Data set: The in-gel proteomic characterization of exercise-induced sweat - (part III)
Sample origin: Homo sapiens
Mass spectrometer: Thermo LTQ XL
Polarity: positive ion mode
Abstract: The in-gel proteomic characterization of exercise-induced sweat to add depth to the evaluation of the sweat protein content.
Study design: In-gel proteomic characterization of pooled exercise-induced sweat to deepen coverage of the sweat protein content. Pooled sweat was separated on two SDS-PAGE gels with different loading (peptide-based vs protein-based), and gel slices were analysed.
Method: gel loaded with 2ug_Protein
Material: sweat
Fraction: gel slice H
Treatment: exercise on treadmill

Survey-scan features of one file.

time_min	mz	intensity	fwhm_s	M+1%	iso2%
29.77	777.857	1.9e4	63	-	-
29.77	696.326	1.8e4	40	-	-
29.77	1282.437	1.2e4	39	-	-
29.77	1285.640	1.1e4	54	-	-
29.77	471.073	1.1e4	93	-	-
29.77	878.359	1.1e4	79	-	-
29.77	361.197	8.8e3	109	-	-
29.77	1173.567	8.2e3	101	-	-
29.90	612.381	2.2e4	47	-	-
29.90	513.313	2.2e4	40	-	-
29.90	748.389	1.8e4	71	-	-
29.90	409.291	1.4e4	357	-	-
29.90	585.238	7.1e3	63	-	-
30.03	759.376	3.4e4	124	33	-
30.03	798.902	1.6e4	24	-	-
30.03	853.933	1.3e4	47	-	-
30.03	645.326	1.1e4	55	-	-
30.03	488.250	1.0e4	63	-	-
30.17	940.948	2.6e4	47	-	-
30.30	946.952	2.9e4	47	60	-
30.30	819.908	1.8e4	55	-	-
30.30	800.390	1.1e4	96	-	-
30.43	1488.617	1.4e4	71	-	-
30.43	1343.858	8.6e3	80	-	-
30.43	1343.756	7.1e3	47	-	-
30.56	989.459	2.4e4	47	-	-
30.56	1351.356	1.2e4	79	-	-
30.56	1007.520	1.1e4	47	-	-
30.68	1294.940	2.3e4	65	-	-
30.68	1456.607	2.1e4	47	-	-
30.68	1191.952	2.1e4	80	-	-
30.68	1296.743	1.8e4	63	-	-
30.68	1438.711	1.8e4	64	-	-
30.68	697.312	1.6e4	47	-	-
30.68	1456.718	1.6e4	80	-	-
30.68	1456.943	1.4e4	32	-	-
30.68	367.142	1.3e4	275	-	-
30.68	1162.398	1.1e4	56	-	-
30.68	485.087	7.0e3	63	-	-
30.82	657.233	3.2e4	395	23	-
30.82	1294.541	2.7e4	47	-	-
30.82	1311.047	2.6e4	63	-	-
30.82	1294.744	2.4e4	80	-	-
30.82	1177.219	2.1e4	88	-	-
30.82	1311.448	2.0e4	55	60	101
30.82	1438.489	2.0e4	40	-	-
30.82	1324.052	1.7e4	55	-	-
30.82	1323.849	1.6e4	40	-	-
30.82	1456.830	1.6e4	65	-	-
30.82	1340.357	1.4e4	31	-	-
30.82	1278.336	1.4e4	111	93	-
30.82	1278.637	1.4e4	55	-	-
30.82	1351.259	1.1e4	65	-	-
30.82	1188.770	8.8e3	63	-	-
30.95	1311.147	3.2e4	80	-	-
30.95	1310.947	2.9e4	88	-	-
30.95	1177.310	2.4e4	40	-	-
30.95	1294.840	2.1e4	135	-	-
30.95	1310.847	1.9e4	104	87	-
30.95	1312.547	1.8e4	65	-	-
30.95	430.887	9.4e3	218	-	-
31.08	1438.601	2.9e4	49	-	-
31.08	1191.771	1.6e4	40	-	-
31.08	1458.496	1.3e4	56	-	-
31.08	583.797	1.0e4	56	-	-
31.22	1294.640	2.0e4	72	-	-
31.22	1192.043	1.9e4	32	-	-
31.22	782.381	1.7e4	41	-	-
31.22	1367.465	1.6e4	80	-	-
31.22	1244.697	1.4e4	73	-	-
31.22	1245.064	1.3e4	73	-	-
31.22	1367.564	1.2e4	95	-	-
31.22	453.342	9.7e3	41	-	-
31.22	1340.455	7.9e3	88	-	-
31.36	1284.603	2.6e4	33	-	-
31.36	1295.041	1.8e4	72	-	-
31.36	1230.326	1.1e4	49	-	-
31.36	907.900	1.1e4	57	-	-
31.49	550.867	2.9e4	32	-	-
31.49	551.068	2.1e4	25	-	-
31.49	1278.434	1.2e4	96	-	-
31.49	1339.856	1.2e4	41	-	-
31.64	632.290	1.8e4	49	-	-
31.64	550.467	1.7e4	82	-	-
31.77	741.434	2.6e4	23	-	-
31.77	674.580	2.4e4	31	-	-
31.77	539.463	2.2e4	73	-	-
31.77	539.664	1.9e4	31	-	-
31.77	710.818	1.2e4	56	-	-
31.77	898.101	1.2e4	65	91	-
31.77	1398.477	1.0e4	73	-	-
31.77	387.980	9.6e3	57	-	-
31.77	1246.789	7.3e3	65	-	-
31.90	841.897	2.2e4	32	-	-
31.90	1367.367	1.5e4	89	-	-
31.90	471.073	7.3e3	73	-	-
32.03	1283.524	1.9e4	33	128	-
32.03	1370.656	1.8e4	73	-	-
32.16	1282.048	3.0e4	41	-	-
32.16	1184.571	2.9e4	33	-	-
32.16	571.285	2.3e4	73	-	-
32.16	696.813	2.3e4	153	-	-
32.16	1352.960	2.1e4	88	-	-
32.16	1274.540	1.8e4	41	-	-
32.16	697.805	1.7e4	73	-	-
32.16	1354.564	1.1e4	65	-	-
32.30	1530.719	3.2e4	57	97	39
32.30	1340.559	1.3e4	57	-	-
32.30	1201.523	1.2e4	49	-	-
32.44	1021.538	1.9e4	49	-	-
32.44	539.063	1.5e4	56	-	-
32.58	567.335	3.2e4	33	-	-
32.58	1029.454	2.8e4	41	124	-
32.58	1260.263	2.7e4	40	160	-
32.58	693.297	2.3e4	40	-	-
32.58	458.202	2.1e4	73	-	-
32.72	569.311	3.1e4	40	-	-
32.72	1152.562	2.8e4	65	-	-
32.72	1049.753	2.3e4	48	-	-
32.72	689.808	1.8e4	258	-	-
32.72	658.238	1.0e4	73	-	-
32.72	684.122	8.9e3	216	-	-
32.85	827.390	2.4e4	44	-	-
32.85	528.191	1.7e4	65	-	-
32.85	1340.459	1.6e4	48	-	-
32.85	1218.141	1.6e4	73	-	-
32.85	489.053	1.3e4	129	-	-
32.98	709.338	3.1e4	31	-	-
32.98	714.315	2.7e4	31	-	-
32.98	666.380	2.7e4	44	-	-
32.98	1369.262	1.7e4	40	-	-
32.98	682.106	1.6e4	350	-	-
33.11	1218.506	1.9e4	94	-	-
33.11	1324.053	1.8e4	61	-	-
33.24	1369.565	2.1e4	113	-	-
33.24	704.088	1.5e4	365	-	-
33.36	762.336	3.0e4	56	-	-
33.36	507.305	1.9e4	58	-	-
33.36	454.154	1.8e4	92	-	-
33.45	1213.246	2.1e4	58	-	-
33.45	1004.502	2.0e4	73	-	-
33.57	1218.322	2.3e4	89	-	-
33.57	1340.255	2.2e4	75	-	-
33.69	754.858	1.6e4	77	-	-
33.80	674.330	2.9e4	45	-	-
33.80	995.014	2.4e4	92	-	-
33.80	708.346	2.2e4	53	-	-
33.80	1022.022	1.7e4	124	-	-
33.92	692.300	3.4e4	55	-	-
33.92	503.240	1.7e4	89	98	-
34.04	688.805	3.0e4	48	127	-
34.04	671.324	2.8e4	39	-	-
34.04	1049.252	1.9e4	48	-	-
34.04	1199.589	1.8e4	92	-	-
34.04	571.285	1.8e4	39	-	-
34.04	670.825	1.3e4	39	-	-
34.18	814.061	1.4e4	56	-	-
34.31	854.392	1.6e4	71	-	-
34.31	1369.364	1.4e4	40	-	-
34.45	1216.911	2.1e4	78	140	-
34.45	844.912	1.5e4	40	-	-
34.58	850.206	2.7e4	32	-	-
34.58	1398.371	9.9e3	72	-	-
34.72	1398.176	1.6e4	48	-	-
34.72	719.353	9.9e3	81	-	-
34.85	595.303	1.3e4	48	-	-
34.85	431.083	1.1e4	229	-	-
34.98	874.461	3.3e4	32	130	-
35.11	757.037	2.9e4	32	-	-
35.11	566.425	1.5e4	40	-	-
35.25	761.389	1.6e4	75	-	-
35.39	982.458	2.4e4	66	-	-
35.39	802.389	2.2e4	49	-	-
35.39	689.297	2.1e4	49	-	-
35.39	905.442	1.5e4	98	-	-
35.52	668.359	2.5e4	74	-	-
35.52	802.639	1.2e4	130	-	-
35.66	1323.072	2.5e4	33	-	-
35.66	850.207	1.4e4	74	-	-
35.93	1193.560	3.0e4	34	-	-
35.93	949.959	2.6e4	26	88	-
36.36	722.947	2.2e4	58	-	-
36.36	723.347	1.8e4	73	-	-
36.36	837.192	1.5e4	41	-	-
36.48	722.747	2.8e4	72	-	-
36.48	953.211	2.2e4	40	91	-
36.48	723.549	1.4e4	32	-	-
36.62	1043.009	1.9e4	41	-	-
36.75	692.377	2.5e4	73	-	-
36.75	1067.070	1.6e4	25	-	-
36.89	361.024	1.0e4	204	-	-
36.89	400.090	8.1e3	40	-	-
37.02	373.074	7.1e3	40	-	-
37.29	577.125	1.1e4	131	-	-
37.42	964.658	1.5e4	33	-	-
37.42	489.053	8.6e3	57	-	-
37.42	446.118	7.8e3	49	-	-
37.57	971.058	2.7e4	187	-	-
37.70	984.117	2.8e4	25	-	-
37.70	597.282	2.3e4	41	-	-
